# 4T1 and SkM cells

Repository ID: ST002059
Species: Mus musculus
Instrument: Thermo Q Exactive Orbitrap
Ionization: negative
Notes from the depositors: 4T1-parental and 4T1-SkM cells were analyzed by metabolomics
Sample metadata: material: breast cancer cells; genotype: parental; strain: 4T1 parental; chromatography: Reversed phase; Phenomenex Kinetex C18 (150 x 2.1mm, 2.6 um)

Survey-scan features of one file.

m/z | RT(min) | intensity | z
648.568 | 0.66 | 1.3e5 | -
518.696 | 0.66 | 1.2e5 | -
516.611 | 0.66 | 1.2e5 | -
626.582 | 0.66 | 1.2e5 | -
398.789 | 0.66 | 1.2e5 | -
176.909 | 0.66 | 1.2e5 | -
523.631 | 0.66 | 1.2e5 | -
176.927 | 0.66 | 1.2e5 | -
236.883 | 0.66 | 1.2e5 | -
594.666 | 0.66 | 1.2e5 | -
532.650 | 0.66 | 1.2e5 | -
584.641 | 0.66 | 1.2e5 | -
476.732 | 0.66 | 1.2e5 | -
410.760 | 0.66 | 1.1e5 | -
680.502 | 0.66 | 1.1e5 | -
802.455 | 0.66 | 1.1e5 | -
116.971 | 0.66 | 3.5e6 | -
288.859 | 0.66 | 2.5e6 | -
286.862 | 0.66 | 2.4e6 | -
160.914 | 0.66 | 1.5e6 | -
118.968 | 0.66 | 1.2e6 | -
162.912 | 0.66 | 9.5e5 | -
346.817 | 0.66 | 9.3e5 | -
344.820 | 0.66 | 7.5e5 | -
300.877 | 0.66 | 6.8e5 | -
302.874 | 0.66 | 6.6e5 | -
222.915 | 0.66 | 5.8e5 | -
462.735 | 0.66 | 4.9e5 | -
302.856 | 0.66 | 4.6e5 | -
215.032 | 0.66 | 4.5e5 | -
360.833 | 0.66 | 4.5e5 | -
348.815 | 0.66 | 3.6e5 | -
464.732 | 0.66 | 3.5e5 | -
402.779 | 0.66 | 3.4e5 | -
304.853 | 0.66 | 3.1e5 | -
358.835 | 0.66 | 2.7e5 | -
217.048 | 0.66 | 2.3e5 | -
532.719 | 0.66 | 2.3e5 | -
304.871 | 0.66 | 2.0e5 | -
470.766 | 0.66 | 2.0e5 | -
